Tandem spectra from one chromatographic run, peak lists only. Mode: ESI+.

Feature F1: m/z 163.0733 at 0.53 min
m/z 83.0135: 66, m/z 83.0468: 58, m/z 95.0493: 58, m/z 103.0579: 68, m/z 105.0327: 555, m/z 118.0512: 54, m/z 120.0811: 248, m/z 127.0740: 105, m/z 136.0392: 83, m/z 139.1127: 51, m/z 144.0530: 73, m/z 144.9385: 51, m/z 145.0905: 54, m/z 152.0350: 119, m/z 156.1611: 95, m/z 159.0070: 66, m/z 161.0490: 56, m/z 163.0764: 1000

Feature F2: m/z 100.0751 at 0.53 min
m/z 80.9734: 86, m/z 82.0641: 68, m/z 100.0742: 1000

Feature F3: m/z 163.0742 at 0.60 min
m/z 93.0670: 26, m/z 97.0257: 40, m/z 105.0312: 456, m/z 107.0469: 38, m/z 121.0899: 43, m/z 127.0748: 66, m/z 135.0453: 53, m/z 139.0321: 56, m/z 140.0421: 43, m/z 145.0564: 76, m/z 146.0611: 46, m/z 150.0321: 54, m/z 163.0742: 1000

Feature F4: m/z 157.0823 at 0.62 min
m/z 86.0983: 37, m/z 97.0272: 45, m/z 97.0625: 77, m/z 110.0985: 46, m/z 111.0432: 37, m/z 111.0791: 34, m/z 113.9637: 36, m/z 115.9613: 25, m/z 130.0607: 32, m/z 133.9818: 37, m/z 138.0905: 29, m/z 139.0020: 57, m/z 139.0358: 45, m/z 139.0726: 34, m/z 140.0724: 42, m/z 141.0905: 48, m/z 154.0540: 49, m/z 157.0829: 1000

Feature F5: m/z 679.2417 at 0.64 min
m/z 129.0591: 34, m/z 149.0541: 34, m/z 160.9391: 34, m/z 176.0011: 35, m/z 199.0877: 36, m/z 243.1055: 40, m/z 248.0622: 34, m/z 310.8909: 36, m/z 337.1040: 698, m/z 338.1083: 140, m/z 343.2037: 35, m/z 365.1340: 1000, m/z 366.1412: 358, m/z 367.1479: 76, m/z 371.0775: 31, m/z 448.1295: 30, m/z 512.5361: 58, m/z 557.5371: 40

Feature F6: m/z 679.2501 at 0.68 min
m/z 159.0792: 30, m/z 237.9133: 30, m/z 238.0664: 29, m/z 337.1054: 548, m/z 338.1083: 122, m/z 364.1893: 36, m/z 365.0289: 51, m/z 365.1357: 1000, m/z 365.2116: 35, m/z 366.1388: 353, m/z 367.1536: 36, m/z 368.0602: 27, m/z 463.0800: 24, m/z 487.1415: 29, m/z 526.5660: 27, m/z 556.0933: 29, m/z 570.8820: 27, m/z 573.1332: 26

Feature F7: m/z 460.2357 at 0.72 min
m/z 100.1127: 189, m/z 105.0339: 88, m/z 146.1173: 1000, m/z 147.1172: 123, m/z 149.0602: 90, m/z 189.0479: 88, m/z 230.0859: 90, m/z 241.0993: 88, m/z 246.1316: 96, m/z 251.0523: 88, m/z 260.0709: 121, m/z 261.1024: 118, m/z 283.1137: 123, m/z 307.0995: 88, m/z 331.0825: 85, m/z 332.1166: 101, m/z 375.1858: 88, m/z 406.9943: 126

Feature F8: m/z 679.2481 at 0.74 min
m/z 138.0548: 35, m/z 149.0563: 73, m/z 256.9266: 43, m/z 260.1055: 36, m/z 275.0666: 39, m/z 279.0630: 43, m/z 337.1047: 650, m/z 338.0767: 52, m/z 338.1032: 92, m/z 339.0939: 57, m/z 344.0902: 44, m/z 354.1988: 36, m/z 365.1325: 1000, m/z 366.0550: 49, m/z 366.1388: 228, m/z 367.1438: 69, m/z 369.0946: 55, m/z 477.9478: 37

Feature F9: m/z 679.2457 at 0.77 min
m/z 253.1035: 35, m/z 273.0109: 32, m/z 280.1103: 32, m/z 336.3948: 28, m/z 336.9988: 33, m/z 337.1042: 577, m/z 338.1092: 100, m/z 364.1261: 69, m/z 365.1354: 1000, m/z 366.1385: 348, m/z 367.1428: 85, m/z 392.0564: 41, m/z 418.0373: 28, m/z 431.0352: 33, m/z 438.1832: 28, m/z 447.1096: 33, m/z 504.1119: 39, m/z 574.1273: 39

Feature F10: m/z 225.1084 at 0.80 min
m/z 99.0429: 56, m/z 130.0842: 41, m/z 139.1021: 46, m/z 151.0383: 374, m/z 153.0278: 61, m/z 164.1045: 71, m/z 165.1068: 66, m/z 167.0751: 42, m/z 178.1014: 54, m/z 179.0716: 61, m/z 180.1740: 64, m/z 181.0729: 52, m/z 190.9667: 41, m/z 206.0787: 167, m/z 207.0550: 47, m/z 214.0567: 44, m/z 221.0345: 54, m/z 225.1107: 1000

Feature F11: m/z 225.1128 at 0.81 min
m/z 121.1051: 55, m/z 123.0437: 100, m/z 125.1060: 64, m/z 130.1073: 55, m/z 150.0610: 62, m/z 151.0395: 968, m/z 152.0394: 52, m/z 152.0546: 57, m/z 157.9638: 69, m/z 160.1161: 107, m/z 177.9510: 55, m/z 178.0274: 62, m/z 195.0433: 57, m/z 206.0834: 192, m/z 208.1725: 71, m/z 215.0589: 57, m/z 221.0627: 57, m/z 225.1092: 1000

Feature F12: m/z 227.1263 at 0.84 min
m/z 86.0965: 113, m/z 100.0458: 62, m/z 105.0319: 53, m/z 107.0360: 76, m/z 110.0626: 69, m/z 116.0711: 350, m/z 123.0430: 55, m/z 126.0507: 85, m/z 130.0848: 65, m/z 149.0573: 389, m/z 151.0393: 1000, m/z 152.0428: 115, m/z 166.0427: 94, m/z 182.1225: 81, m/z 185.0109: 88, m/z 211.0987: 141, m/z 216.0736: 74, m/z 227.1249: 747

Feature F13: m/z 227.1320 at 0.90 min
m/z 86.0925: 139, m/z 97.0309: 72, m/z 113.0578: 72, m/z 116.0664: 137, m/z 143.1036: 74, m/z 149.0609: 357, m/z 151.0387: 1000, m/z 160.9969: 83, m/z 180.0746: 70, m/z 183.1027: 111, m/z 189.0537: 65, m/z 195.0735: 78, m/z 196.7640: 70, m/z 199.0619: 74, m/z 205.0144: 61, m/z 209.1163: 70, m/z 211.0982: 161, m/z 219.0980: 72

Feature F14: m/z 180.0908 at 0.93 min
m/z 78.0315: 232, m/z 83.0503: 154, m/z 86.0953: 136, m/z 96.0455: 121, m/z 106.0275: 96, m/z 111.0196: 125, m/z 116.0204: 100, m/z 118.1235: 96, m/z 124.0445: 236, m/z 125.0964: 96, m/z 127.0476: 114, m/z 135.0543: 1000, m/z 139.9631: 93, m/z 140.9618: 107, m/z 148.1158: 114, m/z 155.9758: 164, m/z 163.0537: 168, m/z 171.0853: 750

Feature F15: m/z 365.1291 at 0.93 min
m/z 84.0806: 189, m/z 123.0466: 183, m/z 144.0796: 290, m/z 146.0572: 603, m/z 159.0895: 302, m/z 183.0988: 811, m/z 188.0664: 1000, m/z 189.0726: 183, m/z 203.0339: 207, m/z 205.0957: 574, m/z 207.0720: 219, m/z 223.0761: 249, m/z 225.0510: 243, m/z 247.1050: 237, m/z 269.2576: 219, m/z 328.1358: 195, m/z 350.1326: 231, m/z 355.1326: 189

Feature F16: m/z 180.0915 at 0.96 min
m/z 78.0352: 178, m/z 84.9562: 91, m/z 96.0462: 335, m/z 106.0273: 191, m/z 112.0375: 107, m/z 124.0402: 289, m/z 135.0541: 1000, m/z 135.0769: 111, m/z 141.0256: 151, m/z 143.1046: 188, m/z 144.0658: 151, m/z 153.0241: 101, m/z 161.0229: 94, m/z 162.0785: 107, m/z 163.0527: 84, m/z 166.0581: 117, m/z 171.0866: 893, m/z 180.0912: 641

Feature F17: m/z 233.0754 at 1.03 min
m/z 87.0406: 45, m/z 119.0816: 51, m/z 125.0974: 49, m/z 137.1088: 68, m/z 154.9847: 55, m/z 161.0320: 57, m/z 171.0867: 64, m/z 179.0446: 60, m/z 190.1369: 86, m/z 191.0267: 55, m/z 192.1205: 55, m/z 197.1129: 111, m/z 201.9971: 53, m/z 209.0492: 55, m/z 214.0741: 49, m/z 215.0178: 51, m/z 219.0524: 47, m/z 233.0771: 1000

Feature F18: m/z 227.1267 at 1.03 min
m/z 105.0330: 114, m/z 116.0672: 175, m/z 120.9884: 57, m/z 126.0599: 49, m/z 128.9491: 55, m/z 148.0743: 47, m/z 149.0583: 269, m/z 150.0576: 61, m/z 150.9949: 57, m/z 151.0392: 1000, m/z 157.0481: 52, m/z 181.1260: 52, m/z 194.0796: 55, m/z 196.1337: 49, m/z 203.0568: 64, m/z 211.0970: 128, m/z 211.1273: 71, m/z 227.1241: 331

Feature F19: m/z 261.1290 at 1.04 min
m/z 107.0827: 58, m/z 116.0686: 62, m/z 124.0657: 50, m/z 125.0954: 162, m/z 126.9836: 70, m/z 132.0980: 122, m/z 135.0735: 58, m/z 141.0551: 88, m/z 142.0381: 62, m/z 143.1076: 94, m/z 159.1047: 56, m/z 171.0125: 54, m/z 171.0849: 56, m/z 180.0927: 128, m/z 183.0019: 74, m/z 243.1721: 56, m/z 249.0500: 68, m/z 261.1300: 1000

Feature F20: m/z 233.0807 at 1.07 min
m/z 86.0986: 59, m/z 105.0304: 103, m/z 116.9985: 48, m/z 120.0896: 50, m/z 127.0453: 39, m/z 138.0319: 39, m/z 139.9808: 41, m/z 146.0620: 41, m/z 147.0655: 61, m/z 155.0700: 48, m/z 164.0760: 39, m/z 181.0452: 86, m/z 186.0831: 53, m/z 190.9705: 78, m/z 199.0625: 46, m/z 209.0704: 59, m/z 231.1619: 41, m/z 233.0772: 1000

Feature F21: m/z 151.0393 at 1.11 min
m/z 90.8959: 86, m/z 105.0331: 56, m/z 105.0699: 83, m/z 106.0236: 117, m/z 109.9793: 56, m/z 123.0766: 50, m/z 127.9446: 58, m/z 132.0453: 64, m/z 133.0486: 64, m/z 137.9259: 83, m/z 146.9936: 78, m/z 149.0637: 119, m/z 151.0388: 1000

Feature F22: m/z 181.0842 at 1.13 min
m/z 95.9692: 56, m/z 96.0428: 136, m/z 97.9690: 128, m/z 123.0853: 61, m/z 124.0192: 60, m/z 124.0377: 177, m/z 131.9722: 103, m/z 135.0540: 1000, m/z 136.0581: 173, m/z 141.9545: 79, m/z 152.1116: 41, m/z 157.9762: 41, m/z 159.9712: 150, m/z 163.0546: 47, m/z 164.0530: 58, m/z 171.0755: 45, m/z 177.9739: 51, m/z 181.0829: 919

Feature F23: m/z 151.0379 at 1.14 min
m/z 77.0367: 67, m/z 95.0505: 79, m/z 105.0336: 82, m/z 106.0342: 82, m/z 107.0459: 62, m/z 116.9723: 123, m/z 118.0453: 109, m/z 131.9969: 164, m/z 138.8190: 82, m/z 151.0419: 1000

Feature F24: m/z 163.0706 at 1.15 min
m/z 105.0322: 478, m/z 106.0330: 49, m/z 125.0195: 64, m/z 136.0745: 49, m/z 138.9824: 59, m/z 139.0030: 51, m/z 139.9880: 54, m/z 147.0429: 59, m/z 163.0740: 1000

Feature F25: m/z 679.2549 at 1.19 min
m/z 214.0088: 22, m/z 250.9091: 20, m/z 268.0693: 24, m/z 284.1176: 24, m/z 325.9829: 23, m/z 337.1057: 378, m/z 338.1153: 173, m/z 339.1056: 40, m/z 351.0616: 21, m/z 352.3979: 23, m/z 365.0320: 23, m/z 365.1369: 1000, m/z 366.1398: 207, m/z 367.1454: 37, m/z 412.1167: 23, m/z 439.1026: 22, m/z 533.4125: 23

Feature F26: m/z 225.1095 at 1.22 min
m/z 93.8927: 80, m/z 105.0319: 82, m/z 111.0429: 70, m/z 111.0793: 68, m/z 123.0406: 73, m/z 124.0445: 65, m/z 134.0861: 111, m/z 147.0704: 68, m/z 151.0443: 73, m/z 159.9753: 77, m/z 161.0996: 90, m/z 163.0343: 85, m/z 181.0847: 174, m/z 183.0423: 75, m/z 207.0704: 131, m/z 207.0939: 75, m/z 210.1525: 87, m/z 225.1073: 1000

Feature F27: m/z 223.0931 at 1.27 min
m/z 82.0655: 144, m/z 91.0519: 72, m/z 113.9598: 76, m/z 116.9275: 72, m/z 127.0733: 69, m/z 139.0822: 93, m/z 165.0910: 151, m/z 165.1232: 107, m/z 185.0350: 117, m/z 186.0138: 137, m/z 190.0860: 62, m/z 195.8654: 69, m/z 199.0124: 107, m/z 202.0778: 107, m/z 206.1558: 131, m/z 207.0982: 65, m/z 220.0962: 76, m/z 223.0951: 1000

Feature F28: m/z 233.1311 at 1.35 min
m/z 102.0525: 1000, m/z 105.0377: 326, m/z 118.0672: 554, m/z 120.0790: 261, m/z 131.0502: 348, m/z 133.0967: 304, m/z 143.0755: 250, m/z 146.0549: 424, m/z 147.0630: 359, m/z 153.0935: 261, m/z 181.0942: 304, m/z 188.0117: 304, m/z 188.0672: 793, m/z 191.0897: 283, m/z 197.0226: 326, m/z 199.0898: 250, m/z 209.0662: 424, m/z 215.0255: 261

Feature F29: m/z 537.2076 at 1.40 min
m/z 136.0401: 26, m/z 141.9903: 24, m/z 145.0705: 34, m/z 149.0652: 23, m/z 175.0793: 40, m/z 212.0397: 24, m/z 225.1077: 165, m/z 226.1129: 28, m/z 267.1120: 24, m/z 299.0709: 26, m/z 302.1301: 27, m/z 316.0669: 24, m/z 337.0198: 33, m/z 337.1035: 1000, m/z 338.1083: 174, m/z 339.1066: 44, m/z 343.1093: 24, m/z 345.1363: 24

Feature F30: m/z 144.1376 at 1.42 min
m/z 84.9585: 123, m/z 97.1030: 170, m/z 97.9663: 56, m/z 101.9873: 61, m/z 109.0973: 170, m/z 110.0327: 111, m/z 119.0001: 64, m/z 125.0960: 117, m/z 126.0554: 67, m/z 126.1302: 99, m/z 127.0412: 73, m/z 144.1379: 1000

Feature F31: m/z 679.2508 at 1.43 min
m/z 149.0569: 42, m/z 176.9339: 32, m/z 268.0824: 25, m/z 274.1253: 25, m/z 321.3474: 28, m/z 337.1039: 476, m/z 338.1093: 167, m/z 339.1158: 74, m/z 365.0785: 39, m/z 365.1340: 1000, m/z 366.1356: 188, m/z 367.1376: 44, m/z 371.0431: 37, m/z 379.9550: 26, m/z 392.0918: 26, m/z 557.1580: 36, m/z 628.0996: 26, m/z 676.2712: 28

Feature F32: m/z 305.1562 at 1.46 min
m/z 95.0487: 94, m/z 104.0636: 110, m/z 105.0330: 179, m/z 136.8966: 84, m/z 147.0616: 91, m/z 153.0960: 88, m/z 158.9942: 84, m/z 173.1436: 88, m/z 189.0879: 84, m/z 209.0811: 88, m/z 214.0585: 94, m/z 253.1338: 97, m/z 257.1397: 84, m/z 265.0182: 88, m/z 293.0838: 91, m/z 303.1318: 91, m/z 303.1668: 127, m/z 305.1559: 1000

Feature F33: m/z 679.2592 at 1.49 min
m/z 166.0834: 33, m/z 204.1426: 33, m/z 239.0358: 30, m/z 243.1081: 41, m/z 311.1429: 28, m/z 325.1981: 30, m/z 337.0278: 28, m/z 337.1033: 710, m/z 338.1054: 204, m/z 365.1328: 1000, m/z 366.1376: 243, m/z 367.1463: 42, m/z 383.0864: 31, m/z 480.1212: 30, m/z 509.7885: 36, m/z 572.9739: 35, m/z 674.0196: 33, m/z 676.9886: 29

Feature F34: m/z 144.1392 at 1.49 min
m/z 83.0865: 97, m/z 84.0903: 60, m/z 84.9593: 46, m/z 97.0087: 68, m/z 97.0942: 97, m/z 98.0953: 94, m/z 102.0072: 63, m/z 108.0947: 60, m/z 114.9687: 71, m/z 116.9315: 48, m/z 126.0276: 66, m/z 126.1024: 83, m/z 126.1264: 179, m/z 126.9655: 83, m/z 144.1365: 1000

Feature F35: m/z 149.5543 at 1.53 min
m/z 95.0496: 49, m/z 105.0329: 1000, m/z 106.0332: 164, m/z 119.0859: 56, m/z 121.0286: 40, m/z 131.9725: 54, m/z 132.1564: 52, m/z 139.0566: 40, m/z 146.0200: 67

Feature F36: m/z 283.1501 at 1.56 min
m/z 99.0438: 107, m/z 154.9429: 77, m/z 160.9350: 83, m/z 162.1268: 77, m/z 169.0199: 86, m/z 177.1728: 124, m/z 183.0967: 83, m/z 192.1347: 92, m/z 197.0595: 86, m/z 202.0162: 86, m/z 219.0068: 80, m/z 219.1164: 115, m/z 223.1001: 80, m/z 238.0446: 115, m/z 249.1447: 80, m/z 265.1356: 157, m/z 273.0368: 109, m/z 283.1511: 1000

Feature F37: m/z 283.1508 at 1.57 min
m/z 84.0793: 71, m/z 95.0467: 73, m/z 96.0147: 69, m/z 105.0377: 159, m/z 133.0851: 71, m/z 139.0364: 83, m/z 166.9885: 114, m/z 193.1239: 71, m/z 203.1139: 81, m/z 219.8255: 73, m/z 230.9917: 71, m/z 239.0605: 137, m/z 253.0856: 71, m/z 255.0211: 123, m/z 255.1257: 88, m/z 266.1544: 85, m/z 268.2979: 111, m/z 283.1528: 1000

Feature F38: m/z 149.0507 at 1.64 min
m/z 105.0330: 1000, m/z 113.9624: 45, m/z 121.0277: 33, m/z 121.9663: 39, m/z 125.0106: 61, m/z 138.0485: 51, m/z 141.0662: 43

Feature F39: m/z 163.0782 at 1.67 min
m/z 100.9897: 106, m/z 101.0521: 191, m/z 103.0956: 186, m/z 105.0338: 1000, m/z 106.0229: 117, m/z 107.9510: 138, m/z 109.0235: 229, m/z 115.0394: 239, m/z 117.0885: 90, m/z 128.9316: 101, m/z 130.0469: 181, m/z 134.0529: 144, m/z 137.0980: 181, m/z 140.0502: 149, m/z 141.0571: 197, m/z 148.0581: 96, m/z 151.0689: 144

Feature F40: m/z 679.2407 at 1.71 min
m/z 163.0762: 29, m/z 312.1639: 21, m/z 337.1038: 380, m/z 338.1075: 81, m/z 365.1352: 1000, m/z 366.1402: 171, m/z 367.1402: 52, m/z 446.1073: 31, m/z 483.0834: 20

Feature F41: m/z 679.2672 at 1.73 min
m/z 158.0951: 37, m/z 177.0951: 31, m/z 222.0273: 27, m/z 262.0457: 25, m/z 272.0308: 29, m/z 303.0641: 27, m/z 337.1029: 662, m/z 338.1101: 247, m/z 365.0772: 72, m/z 365.1367: 1000, m/z 366.1407: 276, m/z 367.1377: 29, m/z 408.0548: 28, m/z 421.0479: 34, m/z 458.0895: 26, m/z 487.1794: 28, m/z 588.0378: 28, m/z 652.1456: 34

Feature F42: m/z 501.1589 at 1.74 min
m/z 86.0968: 84, m/z 115.1081: 135, m/z 116.0715: 87, m/z 136.0877: 126, m/z 139.0448: 84, m/z 142.0489: 114, m/z 153.1245: 105, m/z 161.0581: 90, m/z 188.1262: 211, m/z 255.1182: 96, m/z 283.1472: 142, m/z 293.0881: 111, m/z 336.1811: 108, m/z 337.0829: 96, m/z 338.1078: 90, m/z 339.1065: 99, m/z 407.2039: 90, m/z 501.1584: 1000

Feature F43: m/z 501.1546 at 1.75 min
m/z 126.0957: 87, m/z 129.9118: 83, m/z 187.1054: 109, m/z 188.9961: 85, m/z 235.0994: 73, m/z 248.0895: 111, m/z 278.1338: 67, m/z 286.0779: 83, m/z 303.0743: 89, m/z 338.1071: 77, m/z 364.1089: 81, m/z 378.1538: 71, m/z 379.1091: 77, m/z 444.1318: 67, m/z 448.3814: 83, m/z 453.0854: 89, m/z 454.1124: 69, m/z 501.1533: 1000

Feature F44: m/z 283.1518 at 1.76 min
m/z 89.0569: 163, m/z 90.0366: 104, m/z 101.0557: 74, m/z 114.0688: 74, m/z 123.0805: 80, m/z 124.0745: 86, m/z 133.0825: 92, m/z 143.1161: 98, m/z 153.0916: 101, m/z 170.0974: 107, m/z 180.1042: 92, m/z 182.9936: 86, m/z 183.1041: 74, m/z 197.1224: 89, m/z 221.0106: 104, m/z 258.9191: 153, m/z 260.0744: 120, m/z 283.1497: 1000

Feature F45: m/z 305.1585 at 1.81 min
m/z 122.0397: 24, m/z 136.9989: 30, m/z 137.0563: 254, m/z 138.0633: 49, m/z 139.0359: 37, m/z 156.1051: 28, m/z 168.0624: 24, m/z 182.0821: 22, m/z 187.1114: 22, m/z 190.9670: 35, m/z 214.9600: 23, m/z 220.2523: 22, m/z 227.1375: 28, m/z 241.0897: 27, m/z 282.0230: 28, m/z 283.0320: 27, m/z 287.2262: 23, m/z 305.1561: 1000

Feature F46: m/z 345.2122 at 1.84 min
m/z 83.0618: 35, m/z 86.0960: 52, m/z 98.9791: 37, m/z 105.0323: 171, m/z 110.0243: 32, m/z 122.0851: 37, m/z 125.0605: 99, m/z 153.0547: 106, m/z 154.0624: 103, m/z 163.0752: 1000, m/z 164.0753: 134, m/z 170.0560: 95, m/z 181.0482: 63, m/z 185.0810: 563, m/z 186.0818: 49, m/z 186.1215: 45, m/z 200.1407: 74, m/z 228.1349: 72

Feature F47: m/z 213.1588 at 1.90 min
m/z 83.0614: 88, m/z 100.0520: 129, m/z 106.0349: 117, m/z 106.0595: 100, m/z 107.0481: 85, m/z 121.0674: 103, m/z 140.0454: 126, m/z 149.0576: 191, m/z 150.0696: 164, m/z 154.0927: 88, m/z 164.0761: 88, m/z 169.1186: 94, m/z 170.1302: 106, m/z 193.1339: 120, m/z 195.1010: 164, m/z 195.1492: 287, m/z 211.0550: 85, m/z 213.1614: 1000

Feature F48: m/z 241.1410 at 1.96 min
m/z 75.0418: 86, m/z 98.0966: 59, m/z 137.0213: 78, m/z 137.0581: 61, m/z 137.1109: 61, m/z 141.0915: 69, m/z 143.0745: 56, m/z 147.1133: 86, m/z 151.0703: 69, m/z 156.9728: 61, m/z 163.0718: 100, m/z 177.1260: 61, m/z 178.1235: 56, m/z 181.1188: 56, m/z 193.0770: 86, m/z 199.0868: 64, m/z 222.1174: 96, m/z 241.1401: 1000

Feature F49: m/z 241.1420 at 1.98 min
m/z 99.0443: 82, m/z 101.0527: 76, m/z 119.0845: 85, m/z 129.1062: 73, m/z 150.9789: 79, m/z 152.0371: 82, m/z 163.0783: 73, m/z 168.9904: 94, m/z 180.1157: 118, m/z 181.0067: 76, m/z 181.0693: 88, m/z 193.1357: 97, m/z 195.0943: 73, m/z 215.0299: 88, m/z 216.9697: 73, m/z 220.0719: 79, m/z 226.1233: 85, m/z 241.1408: 1000

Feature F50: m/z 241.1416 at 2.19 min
m/z 81.0672: 17, m/z 99.0414: 18, m/z 106.0315: 16, m/z 126.0539: 35, m/z 137.0931: 27, m/z 143.0416: 24, m/z 161.0973: 24, m/z 165.1295: 18, m/z 179.1073: 27, m/z 182.0746: 19, m/z 203.0833: 17, m/z 205.1238: 27, m/z 207.0302: 17, m/z 220.0858: 17, m/z 221.0880: 22, m/z 223.1295: 38, m/z 236.0973: 17, m/z 241.1416: 1000

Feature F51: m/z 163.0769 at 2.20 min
m/z 84.9580: 66, m/z 95.0500: 63, m/z 105.0101: 74, m/z 105.0329: 817, m/z 107.0835: 66, m/z 110.0673: 76, m/z 119.0874: 109, m/z 122.0950: 66, m/z 128.0610: 93, m/z 131.0340: 85, m/z 131.0555: 68, m/z 132.9798: 128, m/z 135.1187: 71, m/z 138.9750: 68, m/z 140.0440: 87, m/z 143.0192: 90, m/z 151.0558: 66, m/z 163.0767: 1000

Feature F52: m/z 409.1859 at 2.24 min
m/z 86.0951: 128, m/z 120.0690: 58, m/z 136.0784: 67, m/z 206.0029: 59, m/z 209.0798: 93, m/z 216.1440: 55, m/z 230.1223: 55, m/z 237.1035: 62, m/z 241.1346: 75, m/z 249.0581: 54, m/z 257.0805: 56, m/z 276.1044: 54, m/z 277.1207: 56, m/z 328.2083: 66, m/z 349.1476: 66, m/z 407.1340: 56, m/z 407.1901: 119, m/z 409.1829: 1000

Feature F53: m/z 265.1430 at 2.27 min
m/z 121.0682: 132, m/z 128.0586: 145, m/z 155.1087: 123, m/z 159.0768: 173, m/z 165.0908: 167, m/z 173.0968: 138, m/z 175.0758: 126, m/z 189.1314: 170, m/z 191.0372: 126, m/z 191.0695: 135, m/z 193.0916: 148, m/z 205.1213: 204, m/z 211.1101: 214, m/z 217.1276: 135, m/z 243.0804: 148, m/z 247.1319: 258, m/z 249.1104: 192, m/z 265.1452: 1000

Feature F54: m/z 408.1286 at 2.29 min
m/z 84.0818: 202, m/z 85.0278: 188, m/z 86.0924: 145, m/z 97.0267: 145, m/z 106.0266: 570, m/z 124.0395: 911, m/z 129.1039: 161, m/z 130.0678: 108, m/z 160.0750: 116, m/z 179.0087: 134, m/z 181.0863: 175, m/z 225.0535: 140, m/z 237.1582: 164, m/z 250.0736: 430, m/z 251.0715: 113, m/z 268.0797: 387, m/z 401.2332: 116, m/z 408.1298: 1000

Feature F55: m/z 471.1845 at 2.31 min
m/z 86.0942: 170, m/z 187.1060: 146, m/z 229.1695: 111, m/z 233.0764: 151, m/z 234.0903: 156, m/z 261.1073: 119, m/z 281.1364: 158, m/z 296.0738: 109, m/z 299.1176: 200, m/z 324.0922: 104, m/z 336.1631: 109, m/z 356.2265: 133, m/z 468.2595: 175, m/z 468.7232: 128, m/z 469.1472: 123, m/z 469.2183: 136, m/z 469.2426: 175, m/z 471.1849: 1000

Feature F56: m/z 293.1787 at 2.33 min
m/z 105.0341: 133, m/z 131.1311: 303, m/z 150.0912: 180, m/z 165.0707: 122, m/z 173.1210: 122, m/z 174.0710: 140, m/z 176.0405: 126, m/z 182.1813: 119, m/z 200.9898: 119, m/z 217.0463: 225, m/z 219.0566: 150, m/z 226.0675: 153, m/z 232.0763: 245, m/z 236.0796: 119, m/z 255.1021: 194, m/z 271.1508: 116, m/z 283.1041: 156, m/z 293.1790: 1000

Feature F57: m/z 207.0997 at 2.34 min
m/z 96.0499: 71, m/z 105.0317: 184, m/z 132.0038: 71, m/z 135.0666: 74, m/z 139.0566: 91, m/z 149.0710: 85, m/z 149.0983: 228, m/z 161.0974: 104, m/z 162.0675: 71, m/z 162.0978: 96, m/z 163.0786: 77, m/z 163.1132: 102, m/z 165.1294: 99, m/z 189.1248: 140, m/z 191.0446: 69, m/z 195.0444: 80, m/z 197.0100: 91, m/z 207.0973: 1000

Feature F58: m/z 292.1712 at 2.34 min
m/z 87.0440: 143, m/z 105.0332: 117, m/z 107.0486: 104, m/z 111.0836: 140, m/z 114.1019: 148, m/z 128.0989: 99, m/z 131.1281: 117, m/z 146.0609: 140, m/z 189.0721: 117, m/z 195.1500: 99, m/z 206.9691: 101, m/z 209.0999: 112, m/z 219.0594: 127, m/z 250.1331: 109, m/z 256.1293: 94, m/z 267.1667: 104, m/z 270.1555: 94, m/z 292.1743: 1000

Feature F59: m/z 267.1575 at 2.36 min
m/z 99.0798: 50, m/z 109.0613: 80, m/z 111.0791: 97, m/z 135.0842: 55, m/z 158.0527: 57, m/z 171.1203: 60, m/z 179.1254: 57, m/z 181.1254: 57, m/z 185.1109: 50, m/z 186.1275: 53, m/z 204.0786: 86, m/z 205.0847: 72, m/z 225.1261: 57, m/z 249.0790: 50, m/z 249.1069: 77, m/z 249.1533: 63, m/z 264.0973: 64, m/z 267.1550: 1000

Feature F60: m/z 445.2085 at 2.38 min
m/z 86.0945: 226, m/z 120.0792: 141, m/z 157.1022: 133, m/z 171.1136: 108, m/z 187.1090: 164, m/z 197.1313: 108, m/z 214.0861: 128, m/z 233.0758: 177, m/z 243.1331: 218, m/z 247.1280: 161, m/z 259.0821: 321, m/z 261.0827: 131, m/z 265.1450: 1000, m/z 303.1267: 136, m/z 337.1019: 141, m/z 426.2836: 149, m/z 443.1886: 187, m/z 443.2664: 182

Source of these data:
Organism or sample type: Homo sapiens
Instrument: maXis
Sample: material: feces
Project: Danone fermentation study
